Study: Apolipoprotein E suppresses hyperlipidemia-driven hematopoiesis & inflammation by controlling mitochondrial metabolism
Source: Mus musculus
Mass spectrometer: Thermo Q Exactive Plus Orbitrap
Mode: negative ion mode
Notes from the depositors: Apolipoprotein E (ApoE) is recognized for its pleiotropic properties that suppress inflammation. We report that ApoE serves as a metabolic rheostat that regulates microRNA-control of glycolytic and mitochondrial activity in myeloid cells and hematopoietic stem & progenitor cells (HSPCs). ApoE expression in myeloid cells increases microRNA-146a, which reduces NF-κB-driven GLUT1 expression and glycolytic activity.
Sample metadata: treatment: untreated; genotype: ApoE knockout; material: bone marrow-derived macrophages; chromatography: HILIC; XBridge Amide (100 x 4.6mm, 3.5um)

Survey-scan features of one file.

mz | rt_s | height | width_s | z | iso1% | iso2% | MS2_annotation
138.988 | 400 | 1.2e6 | 12 | - | - | - |
163.840 | 404 | 5.6e6 | 14 | - | - | - |
165.838 | 404 | 5.2e6 | 14 | - | - | - |
105.017 | 404 | 5.0e6 | 15 | - | - | - |
104.021 | 404 | 2.1e6 | 14 | - | - | - |
218.031 | 404 | 1.8e6 | 9 | - | - | - |
167.835 | 404 | 1.8e6 | 12 | - | - | - |
219.028 | 404 | 1.6e6 | 9 | - | - | - |
164.839 | 405 | 8.3e6 | 12 | - | - | - |
162.843 | 405 | 6.2e6 | 14 | - | - | - |
166.836 | 405 | 4.0e6 | 10 | - | - | - |
121.031 | 405 | 2.6e6 | 22 | 1 | 2 | 1 |
88.041 | 405 | 1.2e6 | 19 | - | - | - |
168.832 | 405 | 1.1e6 | 12 | - | - | - |
134.895 | 409 | 1.5e7 | 7 | - | - | - |
136.892 | 409 | 5.3e6 | 7 | - | - | - |
140.994 | 409 | 1.9e6 | 10 | 1 | 13 | 28 |
135.895 | 409 | 1.7e6 | 7 | - | - | - |
92.928 | 409 | 1.5e6 | 5 | - | - | - |
168.067 | 409 | 1.1e6 | 19 | 1 | 9 | - | pyridoxine, C8H11NO3 [M-H]-
108.902 | 411 | 1.6e6 | 7 | - | - | - |
174.964 | 412 | 3.4e6 | 16 | - | - | - |
200.961 | 412 | 1.1e6 | 12 | 1 | 18 | 30 |
176.961 | 414 | 1.2e6 | 16 | - | - | - |
60.017 | 416 | 2.3e6 | 9 | - | - | - |
108.902 | 416 | 1.7e6 | 26 | - | - | - |
157.037 | 419 | 1.6e6 | 14 | 1 | 4 | - | C4H5N4O3-
61.988 | 428 | 2.0e6 | 16 | - | - | - |
94.991 | 432 | 2.0e6 | 19 | - | - | - |
70.946 | 433 | 1.8e6 | 21 | - | - | - |
61.988 | 435 | 3.1e6 | 7 | - | - | - |
72.943 | 437 | 1.4e6 | 16 | - | - | - |
117.019 | 437 | 1.1e6 | 14 | - | - | - | C4H5O4-
89.025 | 439 | 3.5e6 | 5 | - | - | - |
61.988 | 444 | 4.4e6 | 9 | - | - | - |
70.946 | 444 | 2.9e6 | 14 | - | - | - |
164.072 | 447 | 1.6e6 | 14 | 1 | 9 | - |
130.087 | 451 | 1.1e6 | 10 | 1 | 5 | - | C6H12NO2-
89.025 | 452 | 7.2e6 | 21 | - | - | - |
61.988 | 454 | 1.6e7 | 22 | - | - | - |
89.025 | 461 | 9.9e6 | 5 | - | - | - |
140.976 | 463 | 1.4e6 | 43 | - | - | - |
142.973 | 463 | 1.4e6 | 41 | - | - | - |
87.973 | 463 | 1.1e6 | 43 | - | - | - |
70.946 | 464 | 5.5e6 | 12 | - | - | - |
89.025 | 466 | 2.3e7 | 10 | - | - | - |
61.988 | 466 | 1.8e7 | 15 | - | - | - |
117.019 | 466 | 8.6e6 | 15 | 1 | 4 | 1 | C4H5O4-
72.943 | 466 | 4.5e6 | 8 | - | - | - |
94.991 | 466 | 3.0e6 | 31 | - | - | - |
164.012 | 466 | 2.6e6 | 19 | 1 | 5 | 33 |
134.865 | 466 | 2.1e6 | 25 | - | - | - |
128.035 | 468 | 5.2e7 | 24 | 1 | 5 | 1 |
132.868 | 468 | 2.6e6 | 29 | - | - | - |
198.954 | 468 | 1.2e6 | 7 | - | - | - |
132.013 | 469 | 4.1e6 | 7 | - | - | - |
208.935 | 469 | 3.7e6 | 8 | - | - | - |
131.035 | 469 | 2.0e6 | 25 | 1 | 6 | - |
147.066 | 469 | 2.0e6 | 8 | - | - | - |
243.087 | 469 | 1.7e6 | 7 | - | - | - |
174.964 | 469 | 1.6e6 | 8 | - | - | - |
252.942 | 469 | 1.5e6 | 8 | - | - | - |
161.046 | 469 | 1.5e6 | 8 | - | - | - |
215.068 | 469 | 1.4e6 | 7 | - | - | - |
210.932 | 469 | 1.3e6 | 7 | - | - | - |
158.082 | 469 | 1.2e6 | 25 | - | - | - |
157.051 | 469 | 1.2e6 | 25 | 1 | 8 | - |
164.840 | 469 | 1.1e6 | 8 | - | - | - |
162.843 | 469 | 1.1e6 | 8 | - | - | - |
218.103 | 471 | 8.0e7 | 7 | 1 | 9 | 1 |
254.080 | 471 | 3.4e7 | 8 | 1 | 8 | 33 |
159.066 | 471 | 3.0e7 | 8 | 1 | 7 | - |
173.082 | 471 | 1.7e7 | 7 | 1 | 6 | - |
307.112 | 471 | 7.7e6 | 15 | 1 | 16 | 4 |
215.129 | 471 | 4.9e6 | 7 | - | - | - |
145.051 | 471 | 4.4e6 | 8 | 1 | 7 | - | C6H9O4-
92.928 | 471 | 4.2e6 | 13 | - | - | - |
316.121 | 471 | 4.2e6 | 5 | 1 | 14 | - |
90.028 | 471 | 3.7e6 | 5 | - | - | - |
130.051 | 471 | 2.9e6 | 12 | 1 | 5 | - |
94.925 | 471 | 2.8e6 | 13 | - | - | - |
115.021 | 471 | 2.7e6 | 12 | - | - | - |
322.077 | 471 | 2.6e6 | 8 | - | - | - |
130.957 | 471 | 2.3e6 | 32 | - | - | - |
185.082 | 471 | 1.9e6 | 7 | - | - | - |
201.113 | 471 | 1.9e6 | 8 | - | - | - |
215.093 | 471 | 1.7e6 | 7 | - | - | - |
116.035 | 471 | 1.7e6 | 39 | - | - | - |
387.079 | 471 | 1.5e6 | 13 | 1 | 17 | 37 |
187.098 | 471 | 1.4e6 | 18 | - | - | - |
235.045 | 471 | 1.4e6 | 7 | - | - | - |
288.986 | 471 | 1.3e6 | 7 | - | - | - |
96.987 | 471 | 1.3e6 | 24 | - | - | - |
315.125 | 471 | 1.2e6 | 5 | - | - | - |
192.998 | 471 | 1.1e6 | 7 | - | - | - |
175.061 | 471 | 1.1e6 | 10 | - | - | - |
89.025 | 473 | 3.6e8 | 12 | 1 | 0 | 1 |
187.042 | 473 | 1.6e8 | 8 | 1 | 6 | 1 |
186.046 | 473 | 4.2e7 | 8 | 1 | 3 | 24 |
221.012 | 473 | 7.4e6 | 7 | - | - | - |
108.902 | 473 | 3.6e6 | 15 | - | - | - |
110.899 | 473 | 2.4e6 | 17 | - | - | - |
351.103 | 473 | 2.4e6 | 12 | 1 | 18 | - |
125.001 | 474 | 1.7e7 | 10 | 1 | 3 | 32 |
90.028 | 474 | 1.2e7 | 7 | - | - | - |
89.027 | 474 | 2.0e6 | 10 | 1 | 9 | 107 |
103.040 | 474 | 1.9e6 | 24 | - | - | - | C4H7O3-
146.983 | 474 | 1.8e6 | 8 | - | - | - |
89.112 | 474 | 1.5e6 | 5 | - | - | - |
89.047 | 474 | 1.3e6 | 7 | - | - | - |
89.002 | 474 | 1.2e6 | 10 | - | - | - |
89.025 | 476 | 3.6e8 | 7 | 1 | 0 | 1 |
130.087 | 476 | 4.2e7 | 17 | 1 | 6 | - |
189.041 | 478 | 9.0e6 | 8 | 1 | 7 | - |
184.073 | 478 | 1.6e6 | 8 | 1 | 14 | - |
135.895 | 478 | 1.3e6 | 13 | 1 | 7 | - |
165.019 | 479 | 8.6e7 | 8 | 1 | 9 | 1 | C8H5O4-
121.030 | 479 | 1.7e7 | 8 | 1 | 7 | - |
87.009 | 479 | 2.4e6 | 23 | - | - | - |
129.056 | 479 | 1.9e6 | 59 | 1 | 7 | - |
133.051 | 479 | 1.8e6 | 8 | - | - | - |
225.999 | 479 | 1.4e6 | 12 | 1 | 9 | - |
134.895 | 481 | 1.5e7 | 32 | - | - | - |
136.892 | 481 | 4.7e6 | 23 | - | - | - |
160.842 | 481 | 1.2e6 | 18 | 1 | 8 | 102 |
160.062 | 483 | 7.4e6 | 7 | 1 | 6 | - |
173.004 | 483 | 2.4e6 | 24 | - | - | - |
153.869 | 483 | 1.9e6 | 15 | - | - | - |
163.840 | 483 | 1.7e6 | 20 | - | - | - |
165.837 | 483 | 1.6e6 | 20 | - | - | - |
256.059 | 483 | 1.5e6 | 15 | 1 | 7 | 34 |
155.866 | 483 | 1.1e6 | 15 | - | - | - |
197.808 | 484 | 5.5e6 | 19 | 1 | 2 | 43 |
195.811 | 484 | 4.3e6 | 19 | 1 | 2 | - |
187.038 | 484 | 3.7e6 | 12 | 1 | 5 | 31 |
116.973 | 484 | 2.9e6 | 18 | - | - | - |
217.003 | 484 | 2.1e6 | 56 | 1 | 7 | 3 |
144.067 | 484 | 1.7e6 | 14 | 1 | 7 | - | C6H10NO3-
277.007 | 484 | 1.3e6 | 19 | - | - | - |
258.075 | 484 | 1.3e6 | 12 | - | - | - |
156.991 | 486 | 9.2e6 | 12 | - | - | - |
148.044 | 488 | 1.4e7 | 14 | 1 | 5 | 4 | C5H10NO2S-
75.009 | 488 | 3.8e6 | 30 | - | - | - |
87.009 | 493 | 2.1e6 | 12 | - | - | - |
89.025 | 500 | 3.9e7 | 15 | - | - | - |
88.041 | 503 | 1.8e6 | 76 | - | - | - | C3H6NO2-
61.018 | 503 | 1.6e6 | 12 | - | - | - |
215.033 | 505 | 8.3e7 | 22 | 1 | 7 | 33 |
179.056 | 505 | 1.2e7 | 18 | 1 | 6 | 1 |
161.046 | 506 | 2.3e6 | 18 | 1 | 7 | 8 |
143.035 | 506 | 1.2e6 | 22 | 1 | 5 | - |
113.024 | 506 | 1.2e6 | 18 | 1 | 5 | - |
180.067 | 508 | 2.5e7 | 15 | 1 | 9 | - | Tyrosine, C9H11NO3 [M-H]-
255.072 | 508 | 1.3e6 | 13 | 1 | 10 | - |
75.009 | 510 | 1.1e7 | 12 | 1 | 2 | 1 |
144.030 | 510 | 1.2e6 | 13 | - | - | - |
116.072 | 513 | 8.9e7 | 17 | 1 | 6 | - |
165.019 | 513 | 7.5e6 | 12 | 1 | 7 | 1 |
155.002 | 513 | 6.5e6 | 44 | - | - | - |
198.075 | 513 | 1.3e6 | 15 | 1 | 8 | - |
145.051 | 515 | 3.5e6 | 9 | 1 | 6 | - |
89.025 | 516 | 3.6e7 | 20 | - | - | - |
146.046 | 521 | 3.3e6 | 10 | 1 | 5 | - |
304.071 | 521 | 2.5e6 | 7 | - | - | - |
269.088 | 521 | 1.5e6 | 9 | - | - | - |
296.135 | 521 | 1.4e6 | 7 | 1 | 12 | - |
292.140 | 521 | 1.3e6 | 13 | 1 | 14 | - |
254.107 | 521 | 1.1e6 | 7 | - | - | - |
201.026 | 521 | 1.1e6 | 71 | 1 | 10 | 13 |
168.067 | 523 | 1.4e6 | 10 | 1 | 8 | - | pyridoxine, C8H11NO3 [M-H]-
206.011 | 523 | 1.3e6 | 15 | 1 | 4 | 4 |
124.002 | 523 | 1.1e6 | 8 | - | - | - |
124.007 | 525 | 1.6e8 | 17 | 1 | 0 | 4 | C2H6NO3S-
265.075 | 525 | 3.1e6 | 23 | 1 | 10 | - |
301.052 | 525 | 1.7e6 | 22 | - | - | - |
249.022 | 525 | 1.5e6 | 15 | - | - | - |
125.007 | 525 | 1.3e6 | 17 | - | - | - |
125.011 | 528 | 3.4e6 | 18 | - | - | - |
114.056 | 528 | 1.7e6 | 12 | - | - | - |
197.940 | 528 | 1.5e6 | 18 | - | - | - |
124.004 | 528 | 1.1e6 | 10 | - | - | - |
128.035 | 530 | 1.3e8 | 10 | 1 | 5 | - |
221.984 | 530 | 1.9e7 | 15 | 1 | 4 | 7 |
226.012 | 530 | 1.7e7 | 10 | 1 | 7 | 6 |
291.006 | 530 | 4.9e6 | 10 | 1 | 8 | 9 |
286.978 | 530 | 4.2e6 | 13 | - | - | - |
310.114 | 530 | 2.4e6 | 10 | 1 | 12 | - |
295.034 | 530 | 1.7e6 | 7 | 1 | 10 | 10 |
421.967 | 530 | 1.4e6 | 8 | 1 | 12 | 23 |
156.986 | 530 | 1.2e6 | 15 | - | - | - |
124.003 | 530 | 1.1e6 | 18 | - | - | - |
156.991 | 531 | 2.1e8 | 12 | 1 | 5 | 7 |
319.962 | 531 | 2.7e6 | 15 | 1 | 7 | 17 |
417.939 | 531 | 2.4e6 | 13 | 1 | 9 | 27 |
323.990 | 531 | 2.1e6 | 8 | 1 | 11 | 13 |
134.944 | 533 | 1.9e6 | 18 | - | - | - |
156.998 | 533 | 1.5e6 | 18 | - | - | - |
515.915 | 533 | 1.2e6 | 12 | 1 | 12 | 33 |
254.968 | 535 | 1.1e7 | 13 | 1 | 6 | 13 |
352.945 | 535 | 7.2e6 | 12 | 1 | 8 | 18 |
